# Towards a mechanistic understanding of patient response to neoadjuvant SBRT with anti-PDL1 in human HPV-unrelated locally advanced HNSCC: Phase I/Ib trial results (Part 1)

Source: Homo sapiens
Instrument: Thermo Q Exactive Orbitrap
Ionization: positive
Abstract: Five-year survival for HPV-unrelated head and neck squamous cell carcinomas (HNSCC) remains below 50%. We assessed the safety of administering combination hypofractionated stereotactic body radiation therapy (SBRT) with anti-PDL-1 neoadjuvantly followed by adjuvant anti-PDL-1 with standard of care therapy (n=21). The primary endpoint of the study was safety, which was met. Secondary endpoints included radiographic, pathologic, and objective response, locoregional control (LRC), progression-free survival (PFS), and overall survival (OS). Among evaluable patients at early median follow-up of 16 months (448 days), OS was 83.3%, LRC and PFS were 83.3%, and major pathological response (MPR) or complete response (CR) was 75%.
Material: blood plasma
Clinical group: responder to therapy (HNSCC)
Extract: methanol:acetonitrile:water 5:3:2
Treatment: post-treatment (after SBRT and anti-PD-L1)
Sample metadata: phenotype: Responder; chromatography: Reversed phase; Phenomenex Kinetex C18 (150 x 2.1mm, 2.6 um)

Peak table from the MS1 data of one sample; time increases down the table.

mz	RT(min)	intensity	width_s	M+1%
110.072	0.60	3.2e5	4	-
404.002	0.60	8.1e4	1	-
914.810	0.61	3.7e5	2	-
161.128	0.61	3.5e5	3	-
105.043	0.61	3.5e5	3	-
948.805	0.61	3.4e5	1	-
336.015	0.61	2.1e5	2	-
608.869	0.61	2.1e5	1	-
245.048	0.61	1.9e5	3	-
881.318	0.61	1.7e5	1	-
779.338	0.61	1.5e5	1	-
711.351	0.61	1.4e5	1	-
192.074	0.61	1.3e5	2	-
218.100	0.61	1.2e5	1	-
463.026	0.61	1.1e5	1	-
802.836	0.61	9.0e4	1	-
209.115	0.61	6.6e4	1	-
459.940	0.62	3.2e5	1	-
867.816	0.62	2.8e5	2	-
258.899	0.62	2.7e5	2	-
813.332	0.62	2.6e5	1	-
188.176	0.62	2.6e5	2	-
745.345	0.62	2.0e5	1	-
595.914	0.62	1.8e5	1	-
122.925	0.62	1.5e5	2	-
108.949	0.62	1.4e5	2	-
189.134	0.62	1.4e5	2	-
280.092	0.62	1.4e5	2	-
381.023	0.62	1.4e5	2	-
84.912	0.62	1.1e5	2	-
338.965	0.62	1.1e5	2	-
82.027	0.62	9.9e4	4	-
181.083	0.62	8.0e4	2	-
598.964	0.62	3.8e5	1	-
666.951	0.62	3.6e5	1	-
833.823	0.62	3.5e5	1	-
731.841	0.62	3.1e5	2	-
663.854	0.62	2.9e5	1	-
734.939	0.62	2.9e5	1	-
799.829	0.62	2.7e5	2	-
285.988	0.62	2.7e5	2	-
391.952	0.62	2.1e5	1	-
969.797	0.62	1.6e5	2	-
312.999	0.62	1.3e5	1	-
305.960	0.62	1.2e5	2	-
240.967	0.63	3.8e5	1	-
300.004	0.63	3.3e5	1	-
478.843	0.63	3.8e5	1	-
281.993	0.63	3.7e5	1	-
207.014	0.63	3.6e5	2	-
116.993	0.63	3.5e5	2	-
384.973	0.63	3.1e5	1	-
293.022	0.63	3.0e5	1	-
152.022	0.63	2.6e5	1	-
241.008	0.63	2.2e5	1	-
134.081	0.64	3.5e5	2	-
173.030	0.64	2.8e5	2	-
359.091	0.64	2.8e5	1	-
284.995	0.64	2.4e5	2	-
165.991	0.64	2.0e5	1	-
306.977	0.64	1.7e5	3	-
130.526	0.64	1.6e5	2	-
139.531	0.64	1.4e5	2	-
168.063	0.64	1.2e5	3	-
337.109	0.64	1.1e5	2	-
96.922	0.64	3.6e5	4	-
179.048	0.64	3.4e5	1	-
499.033	0.64	3.0e5	1	-
276.119	0.64	2.1e5	3	-
277.089	0.64	1.7e5	1	-
365.105	0.64	1.5e5	2	-
98.513	0.64	1.4e5	4	-
157.061	0.64	1.3e5	3	-
88.040	0.64	1.3e5	5	-
185.032	0.64	9.3e4	2	-
119.084	0.65	3.8e5	2	-
117.068	0.65	3.4e5	1	-
367.121	0.65	1.8e5	1	-
143.081	0.65	1.3e5	2	-
201.030	0.65	1.3e5	1	-
172.096	0.65	1.2e5	3	-
99.043	0.65	1.1e5	3	-
298.101	0.65	8.6e4	2	-
247.042	0.65	3.7e5	1	-
85.029	0.65	3.7e5	3	-
192.069	0.65	3.7e5	1	-
336.105	0.65	3.5e5	1	-
244.154	0.65	3.4e5	1	-
154.084	0.65	3.4e5	2	-
250.973	0.65	3.3e5	1	-
164.074	0.65	3.1e5	1	-
113.035	0.65	3.1e5	1	-
394.072	0.65	2.9e5	2	-
69.071	0.65	2.5e5	1	-
245.077	0.65	2.5e5	1	-
124.897	0.65	2.1e5	2	-
100.113	0.65	2.1e5	2	-
80.050	0.65	2.0e5	3	-
179.118	0.65	1.9e5	2	-
121.040	0.65	1.9e5	1	-
